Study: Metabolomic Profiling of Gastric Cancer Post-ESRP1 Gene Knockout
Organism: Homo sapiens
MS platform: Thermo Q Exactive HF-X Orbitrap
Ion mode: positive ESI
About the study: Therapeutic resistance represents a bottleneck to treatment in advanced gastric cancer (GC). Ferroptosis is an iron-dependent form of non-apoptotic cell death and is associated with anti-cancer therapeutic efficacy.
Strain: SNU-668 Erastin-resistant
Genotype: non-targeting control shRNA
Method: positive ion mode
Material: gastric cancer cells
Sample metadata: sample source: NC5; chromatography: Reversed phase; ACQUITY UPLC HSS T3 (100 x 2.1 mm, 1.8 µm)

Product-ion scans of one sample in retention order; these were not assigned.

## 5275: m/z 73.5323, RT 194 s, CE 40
- > 30 %: 62.024,71.030
- 5–30 %: 55.055,61.011,71.530,72.028
- ≤ 5 %: 56.050,62.525,63.023

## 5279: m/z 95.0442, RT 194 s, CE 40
- > 30 %: 63.023,72.028
- 5–30 %: 62.024,67.055,71.029
- ≤ 5 %: 55.055,79.055,81.034,83.015,84.012

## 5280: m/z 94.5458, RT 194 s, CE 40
- > 30 %: 62.024,71.030
- 5–30 %: 63.023,72.028,82.014
- ≤ 5 %: 80.035

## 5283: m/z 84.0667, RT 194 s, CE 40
- > 30 %: 63.023,72.028
- 5–30 %: 56.050
- ≤ 5 %: 53.003,56.058,81.033

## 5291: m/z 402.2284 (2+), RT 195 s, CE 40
- > 30 %: 72.081,84.081,187.107
- 5–30 %: 70.066,77.241,86.097,87.952,88.040,96.081,102.092,127.087,129.103,142.086,159.113,177.911,188.110,215.103,589.348,590.363
- ≤ 5 %: 119.789,170.081,447.930

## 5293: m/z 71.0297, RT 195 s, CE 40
- > 30 %: 55.055,71.030
- 5–30 %: 53.003,57.058,62.024
- ≤ 5 %: 55.018

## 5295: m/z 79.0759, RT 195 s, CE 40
- > 30 %: 53.039,63.998
- 5–30 %: 51.023,52.018,53.003,54.869,56.966,60.987,61.011,69.652,77.039

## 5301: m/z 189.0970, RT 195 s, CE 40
- > 30 %: 68.983,86.993,105.003,147.049
- 5–30 %: 69.984,87.994,106.004,123.013,148.051,165.060
- ≤ 5 %: 58.995,86.096,129.039

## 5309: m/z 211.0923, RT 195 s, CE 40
- > 30 %: 68.983,70.065,86.993,105.004,110.008,128.018,147.051
- 5–30 %: 82.014,100.025,111.010,182.958

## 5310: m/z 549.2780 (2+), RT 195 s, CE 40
- > 30 %: 549.279
- 5–30 %: 84.081,86.097,86.474,87.057,104.053,113.071,127.086,129.103,133.031,145.266,150.058,155.081,159.077,207.077,446.248,474.755,749.451
- ≤ 5 %: 102.364

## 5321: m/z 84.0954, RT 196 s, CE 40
- > 30 %: 63.023,72.028
- 5–30 %: 56.050
- ≤ 5 %: 53.003,56.059,81.034

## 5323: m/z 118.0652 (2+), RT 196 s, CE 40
- > 30 %: 91.054,118.065
- 5–30 %: 58.066,59.074,72.081
- ≤ 5 %: 55.055,58.954,58.998

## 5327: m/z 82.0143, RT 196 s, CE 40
- > 30 %: 62.024,71.030
- 5–30 %: 55.055,82.014
- ≤ 5 %: 80.035

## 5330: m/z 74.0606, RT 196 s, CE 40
- > 30 %: 71.030,74.060
- 5–30 %: 62.024,71.530,72.028
- ≤ 5 %: 56.050,57.034,62.525,63.023

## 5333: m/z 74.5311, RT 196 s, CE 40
- > 30 %: 57.034,62.525,63.023,71.530,72.028
- 5–30 %: 56.050,56.058,56.965,58.029,71.029

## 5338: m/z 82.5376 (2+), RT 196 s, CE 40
- > 30 %: 62.024,71.030
- 5–30 %: 55.055,62.525,63.023,71.530,72.028,100.025

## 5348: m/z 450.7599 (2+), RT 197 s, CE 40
- > 30 %: 72.081,84.081,86.097,129.103
- 5–30 %: 69.101,70.065,130.050,139.239,147.076,169.096,187.107,201.123,215.104,314.191,328.184,460.254,573.328

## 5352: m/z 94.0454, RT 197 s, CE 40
- > 30 %: 62.024,71.030
- 5–30 %: 63.023,72.028,82.014
- ≤ 5 %: 80.035

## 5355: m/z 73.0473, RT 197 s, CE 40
- > 30 %: 62.024,71.030,73.047
- 5–30 %: 55.055,61.011,71.530
- ≤ 5 %: 56.050,62.525,62.990

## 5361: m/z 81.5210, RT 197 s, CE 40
- > 30 %: 62.024,71.030
- 5–30 %: 79.055

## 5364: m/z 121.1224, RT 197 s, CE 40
- > 30 %: 65.039,91.055,93.070,102.114,104.057,105.070,107.027,107.073

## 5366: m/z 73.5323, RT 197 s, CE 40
- > 30 %: 62.024,71.030
- 5–30 %: 55.055,56.050,61.011,62.525,63.023,71.530,72.028
- ≤ 5 %: 57.034,62.990

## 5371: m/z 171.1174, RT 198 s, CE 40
- > 30 %: 69.983,70.980,87.994,88.990,106.004,107.001,125.112,129.020,130.017
- 5–30 %: 68.983,83.015,84.012,86.993,101.025,102.022,105.004,111.010,112.006,124.106,126.115,128.019,148.051,149.048
- ≤ 5 %: 67.055,72.045,82.014,100.024,107.078,109.101,110.009,124.015,125.010,130.039,148.028,167.058,171.117

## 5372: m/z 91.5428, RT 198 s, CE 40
- > 30 %: 73.047
- 5–30 %: 56.965,62.024,65.039,66.022,70.998,71.029,72.938,74.049,80.038,82.014,84.010
- ≤ 5 %: 72.028,75.027

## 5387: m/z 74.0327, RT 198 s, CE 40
- > 30 %: 62.024,71.030
- 5–30 %: 56.050,57.034,62.525,63.023,71.530,72.028
- ≤ 5 %: 58.029

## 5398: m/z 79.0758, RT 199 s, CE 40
- > 30 %: 53.003,53.039,63.998
- 5–30 %: 51.024,51.491,56.965,60.987,61.011,70.347,73.327,77.039

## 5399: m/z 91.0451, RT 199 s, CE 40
- > 30 %: 56.965,73.047
- 5–30 %: 62.024,65.039,71.029,72.937,80.037,82.014
- ≤ 5 %: 56.021,70.013,74.047,79.018,83.015

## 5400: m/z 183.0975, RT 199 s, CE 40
- > 30 %: 105.034,113.964
- 5–30 %: 56.943,77.039,95.049,97.969,106.037,141.959
- ≤ 5 %: 72.937,82.014,100.024,159.969

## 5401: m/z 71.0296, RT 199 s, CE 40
- > 30 %: 55.055,62.025,71.030
- 5–30 %: 53.003,57.058,62.525

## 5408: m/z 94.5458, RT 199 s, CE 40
- > 30 %: 62.024,71.030
- 5–30 %: 63.023,72.028,82.014
- ≤ 5 %: 80.035
